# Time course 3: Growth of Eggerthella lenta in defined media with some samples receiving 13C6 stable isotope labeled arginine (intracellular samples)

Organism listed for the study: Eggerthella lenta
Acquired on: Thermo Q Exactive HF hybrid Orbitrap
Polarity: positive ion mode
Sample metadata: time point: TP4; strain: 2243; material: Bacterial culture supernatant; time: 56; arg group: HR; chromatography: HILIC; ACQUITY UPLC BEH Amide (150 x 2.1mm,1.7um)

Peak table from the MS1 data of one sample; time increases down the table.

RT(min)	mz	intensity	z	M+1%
4.85	269.1078	1.1e5	-	-
4.85	270.1112	6.6e4	-	-
4.85	200.0745	4.7e4	-	-
4.85	144.9878	4.6e4	-	-
4.86	214.1190	1.0e5	-	-
4.86	366.7983	7.5e4	-	-
4.87	313.9290	4.9e4	-	-
4.88	371.3271	1.4e5	-	-
4.88	214.0575	1.0e5	-	-
4.88	614.3817	4.9e4	-	-
4.89	60.0446	6.0e5	-	-
4.89	141.9535	2.6e5	-	-
4.89	154.9904	2.5e5	-	-
4.89	327.9187	1.2e5	-	-
4.89	622.9870	6.1e4	-	-
4.89	98.5103	4.5e4	-	-
4.90	99.0137	1.5e5	-	-
4.90	146.9770	4.5e4	-	-
4.90	168.9198	4.4e4	-	-
4.91	77.0390	6.4e5	-	-
4.91	196.1805	2.2e5	-	-
4.91	111.9685	2.1e5	-	-
4.91	96.9720	1.9e5	-	-
4.91	318.7926	1.8e5	-	-
4.91	144.0809	1.7e5	-	-
4.91	198.1962	9.5e4	-	-
4.91	197.1685	7.6e4	-	-
4.91	182.1655	7.3e4	-	-
4.91	155.1181	7.0e4	-	-
4.91	91.0544	6.2e4	-	-
4.91	151.0966	5.8e4	-	-
4.91	363.7897	5.2e4	-	-
4.91	317.2800	5.0e4	-	-
4.92	125.1075	5.5e5	-	-
4.92	102.0914	4.9e5	1	8
4.92	84.0809	2.8e5	-	-
4.92	99.0917	1.4e5	-	-
4.92	200.1917	1.1e5	-	-
4.92	196.1556	1.1e5	-	-
4.92	464.7231	1.0e5	-	-
4.92	141.9907	8.6e4	-	-
4.92	60.0576	8.1e4	-	-
4.92	183.0300	7.1e4	-	-
4.92	140.9667	6.3e4	-	-
4.92	355.8768	6.0e4	-	-
4.92	239.1495	5.5e4	-	-
4.92	337.1215	4.3e4	-	-
4.93	83.0856	6.6e5	-	-
4.93	100.1072	1.2e5	-	-
4.94	213.9742	5.5e4	-	-
4.94	99.0139	1.4e5	-	-
4.94	277.8603	6.2e4	-	-
4.94	183.0323	6.1e4	-	-
4.94	214.1316	6.0e4	-	-
4.94	181.1389	5.8e4	-	-
4.94	182.1177	5.0e4	-	-
4.94	220.1703	5.0e4	-	-
4.95	198.1769	2.7e5	-	-
4.95	101.1093	1.2e5	-	-
4.95	313.1947	6.6e4	-	-
4.95	640.5975	4.4e4	-	-
4.96	143.9592	5.4e5	-	-
4.96	178.1441	3.5e5	-	-
4.96	214.0568	1.0e5	-	-
4.96	122.9641	5.6e4	-	-
4.96	114.9352	4.5e4	-	-
4.97	110.5219	9.5e4	-	-
4.98	214.1449	3.0e5	1	13
4.98	214.0294	2.3e5	-	-
4.98	404.8164	4.8e4	-	-
4.98	145.9795	4.5e4	-	-
4.99	115.9643	6.3e4	-	-
4.99	73.0843	5.6e4	-	-
5.00	359.8190	2.5e5	-	-
5.00	115.1231	2.0e5	-	-
5.00	181.9932	9.3e4	-	-
5.00	97.0762	7.5e4	-	-
5.00	675.8179	7.3e4	-	-
5.00	117.1388	5.5e4	-	-
5.00	214.1526	5.3e4	-	-
5.00	80.0496	5.2e4	-	-
5.01	343.2959	3.9e5	1	25
5.01	198.1769	2.7e5	-	-
5.01	196.1615	2.5e5	-	-
5.01	196.0487	5.6e4	-	-
5.01	141.1024	5.3e4	-	-
5.01	667.2132	5.2e4	-	-
5.01	173.1284	4.8e4	-	-
5.01	658.2073	4.8e4	-	-
5.01	156.1021	4.7e4	-	-
5.02	99.0138	1.5e5	-	-
5.02	60.0575	6.9e4	-	-
5.02	676.0178	6.1e4	-	-
5.02	684.6229	5.8e4	-	-
5.02	60.0810	5.6e4	-	-
5.02	140.9666	4.7e4	-	-
5.04	61.0109	1.5e5	-	-
5.04	92.1104	5.2e4	-	-
5.05	143.9593	5.0e5	-	-
5.05	91.1133	2.6e5	-	-
5.05	146.0272	1.7e5	-	-
5.05	96.9611	1.5e5	-	-
5.05	163.9907	1.3e5	-	-
5.05	218.1747	1.2e5	-	-
5.05	129.1023	1.2e5	-	-
5.05	215.1051	9.2e4	-	-
5.05	196.2208	7.5e4	-	-
5.05	90.0415	5.5e4	-	-
5.05	213.9679	5.2e4	-	-
5.05	184.1336	4.7e4	-	-
5.06	183.9850	1.6e5	-	-
5.06	87.0042	1.3e5	-	-
5.06	214.1191	1.0e5	-	-
5.06	184.5400	8.5e4	-	-
5.06	60.0574	8.3e4	-	-
5.06	254.2234	5.6e4	-	-
5.06	128.0821	4.4e4	-	-
5.06	103.1312	4.3e4	-	-
5.07	134.1111	6.4e5	-	-
5.07	334.2228	1.9e5	-	-
5.07	226.1444	1.9e5	-	-
5.07	141.9672	1.2e5	-	-
5.07	102.0848	5.6e4	-	-
5.07	218.1536	4.5e4	-	-
5.08	130.0976	1.1e5	-	-
5.08	94.0653	5.3e4	-	-
5.08	226.1922	4.9e4	-	-
5.09	196.1501	4.5e4	-	-
5.10	610.3803	5.3e4	-	-
5.11	109.0225	7.5e4	-	-
5.11	141.9290	6.1e4	-	-
5.11	182.9404	5.7e4	-	-
5.11	151.0966	4.8e4	-	-
5.11	75.0936	4.3e4	-	-
5.11	208.1699	4.3e4	-	-
5.12	214.0706	4.5e5	-	-
5.12	214.1484	3.3e5	1	12
5.12	197.1673	1.1e5	-	-
5.12	196.1836	9.0e4	-	-
5.12	632.2269	5.7e4	-	-
5.12	196.0485	5.4e4	-	-
5.12	235.1450	5.1e4	-	-
5.12	684.8234	5.0e4	-	-
5.13	214.0531	7.8e4	-	-
5.13	61.0479	4.3e4	-	-
5.14	141.9531	1.5e5	-	-
5.15	214.0364	1.6e5	-	-
5.15	133.9271	4.8e4	-	-
5.15	432.8228	4.6e4	-	-
5.15	126.9676	4.3e4	-	-
5.15	158.0354	4.2e4	-	-
5.16	214.1121	2.1e5	-	-
5.16	196.1802	2.0e5	-	-
5.16	96.9612	1.1e5	-	-
5.16	77.9989	9.6e4	-	-
5.16	198.1960	8.7e4	-	-
5.16	209.0923	6.2e4	-	-
5.16	78.0423	6.1e4	-	-
5.16	202.1435	5.9e4	-	-
5.16	164.0919	5.2e4	-	-
5.16	140.9666	4.7e4	-	-
5.17	89.5068	3.1e5	-	-
5.17	197.1680	9.3e4	-	-
5.17	214.9771	8.2e4	-	-
5.17	214.2051	5.8e4	-	-
5.17	371.3159	4.9e4	-	-
5.17	87.0442	4.8e4	-	-
5.17	141.1025	4.3e4	-	-
5.18	214.0299	3.1e5	1	12
5.18	136.0620	1.5e5	-	-
5.18	217.0981	6.7e4	-	-
5.18	198.1742	6.1e4	-	-
5.18	183.0013	5.8e4	-	-
5.18	197.0015	5.0e4	-	-
5.18	175.1192	4.9e4	-	-
5.18	313.9292	4.5e4	-	-
5.18	68.0496	4.4e4	-	-
5.18	343.2121	4.3e4	-	-
5.19	73.0649	3.6e5	-	-
5.19	97.5145	1.5e5	-	-
5.19	101.0962	8.5e4	-	-
5.19	196.1196	7.2e4	-	-
5.19	135.1019	5.8e4	-	-
5.20	143.9593	4.5e5	-	-
5.21	182.9760	1.3e5	-	-
5.21	214.0638	1.1e5	-	-
5.21	124.0758	6.1e4	-	-
5.21	256.1007	5.8e4	-	-
5.21	237.2326	4.8e4	-	-
5.21	230.2475	4.2e4	-	-
5.22	77.0390	6.7e5	-	-
5.22	77.0374	8.6e4	-	-
5.22	196.2216	7.1e4	-	-
5.22	141.9905	5.0e4	-	-
5.23	214.1089	4.0e5	-	-
5.23	102.0915	3.9e5	-	-
5.23	214.0671	2.7e5	-	-
5.23	83.0605	1.3e5	-	-
5.23	213.1970	6.3e4	-	-
5.23	227.2197	4.2e4	-	-
